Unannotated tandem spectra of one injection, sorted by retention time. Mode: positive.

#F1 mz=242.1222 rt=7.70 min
78.0285 18
78.0442 9
106.0627 100
106.1120 11
109.0195 11
146.0737 11
146.0942 8
152.0530 10
152.0827 7
163.9069 8
181.0562 6
227.9129 7
228.9373 6

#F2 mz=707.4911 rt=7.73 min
45.0448 100
45.0679 16
146.9604 4
164.8795 4
164.9136 5
221.7629 5
226.2150 10
226.9649 5
246.8131 6
268.1701 5
294.9441 5
338.1956 5
448.7739 5
455.5283 5
473.8403 5
475.1040 5
495.2580 6
520.3268 10
529.3312 4
533.3666 12
534.1642 21
550.5773 4
571.2117 5
589.8668 5
603.3215 5
607.3798 24
654.7700 5
707.4820 14

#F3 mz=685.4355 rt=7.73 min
59.0628 8
129.0357 7
222.9185 4
270.1324 4
274.2541 5
278.8297 5
321.9455 5
355.4169 4
369.8829 7
390.9370 11
395.4471 5
424.2821 5
444.6947 4
471.9791 5
536.5419 4
586.8716 4
614.3052 5
642.7076 5
666.0919 5
685.4379 100

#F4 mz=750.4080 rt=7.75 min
43.9959 6
88.0331 6
91.9174 6
144.1814 12
175.8838 6
214.8448 10
259.2828 6
262.3255 6
304.7766 6
344.8097 7
362.7747 7
372.2780 7
390.0694 8
428.0497 6
434.8186 19
442.8456 6
461.7892 6
567.4969 6
604.4500 7
607.0937 6
607.3731 10
607.4122 10
655.4187 22
705.8801 6
709.3798 100
709.5000 9
710.3682 7
719.4045 10

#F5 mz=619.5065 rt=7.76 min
85.0460 13
106.9300 8
139.8499 9
169.1260 10
217.1253 16
219.0454 8
226.0187 8
320.8214 9
359.4238 9
367.8149 9
370.1206 18
387.2084 8
395.0123 8
447.9465 8
479.3995 10
490.8265 28
524.4095 15
543.2144 10
572.1041 11
619.5004 100

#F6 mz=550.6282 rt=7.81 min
46.0684 7
51.0430 5
77.0751 5
83.9480 6
111.0674 4
157.0605 4
167.8496 4
173.0238 5
184.1295 5
207.0145 4
280.1364 4
325.1937 5
360.9178 5
368.9167 8
388.9974 6
427.0888 5
439.1887 7
458.4263 5
474.1557 5
495.2600 12
521.8097 5
529.1833 4
550.6223 100

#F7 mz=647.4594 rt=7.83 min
47.9280 3
75.0452 3
86.0822 3
118.8573 3
147.1103 6
147.1290 5
149.0864 3
201.0241 3
294.7192 4
301.3271 3
339.2958 3
362.8521 3
367.3627 3
383.8018 3
403.2297 3
409.6800 3
423.1829 3
436.7120 3
441.2939 11
491.1507 7
520.8129 3
534.3092 3
564.5870 3
608.4399 3
647.4612 100

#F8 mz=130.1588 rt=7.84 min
41.0376 100
42.7963 11
47.8207 10
49.7990 9
53.7832 10
60.9082 24
62.6896 9
78.8236 9
95.1393 8
102.7193 9
103.5884 8
120.7812 13

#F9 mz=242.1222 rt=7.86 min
52.0534 11
60.9315 24
66.0467 29
79.0526 11
92.0333 11
106.0643 100
106.1426 12
120.9205 10
139.0490 13
162.0616 16
163.8991 9
164.1959 9
242.1183 63

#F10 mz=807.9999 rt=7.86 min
74.9757 4
125.9810 4
139.0161 8
140.0386 4
145.1106 8
145.1674 4
206.9306 3
208.1980 7
248.1857 3
255.1538 12
280.2331 3
285.7885 3
339.2851 4
370.7280 4
398.9033 3
421.8609 3
435.9281 3
440.9355 4
460.9752 8
488.2267 5
634.4341 4
643.6616 4
700.8773 4
709.2457 4
722.6586 4
745.3605 3
759.7162 4
807.9974 100

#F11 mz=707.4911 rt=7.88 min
45.0447 100
45.0601 33
82.9420 14
110.0535 12
147.9947 9
151.0500 12
193.2035 33
302.3752 11
316.7359 35
322.2147 12
338.3128 9
347.7704 8
417.9800 8
435.4287 11
442.1935 9
495.2702 10
495.3398 12
510.2755 8
534.3365 8
536.7816 9
612.6536 9
618.9243 8
619.6843 8
628.4659 9
655.6940 8
670.9334 9
672.8384 8
679.3358 9

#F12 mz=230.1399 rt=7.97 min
42.0323 100
49.9395 14
69.9978 11
82.9430 13
82.9768 10
86.9316 11
91.0519 43
91.0923 11
102.0400 11
104.0499 32
104.0743 11
130.1518 12
152.0695 11
156.8580 13
157.0942 12
192.0937 11
221.8313 11
222.7444 20

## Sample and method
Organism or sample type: Rattus norvegicus
Study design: Rats were fed diets differing in starch type (control amylopectin starch, high-amylose resistant starch, whole grain waxy flour, whole grain high-amylose flour). Plasma metabolites, especially indoles and bile salts that gut microbiota may modify, were profiled by mass spectrometry.
Sample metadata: treatment: resistant starch (high-amylose starch); method: lipidomics CSH MS/MS positive; material: plasma; group: pooled sample per diet group
Title: Metabolomics Workbench ST000343 - GNPS - Modification of metabolites by gut microbiota in response to diet
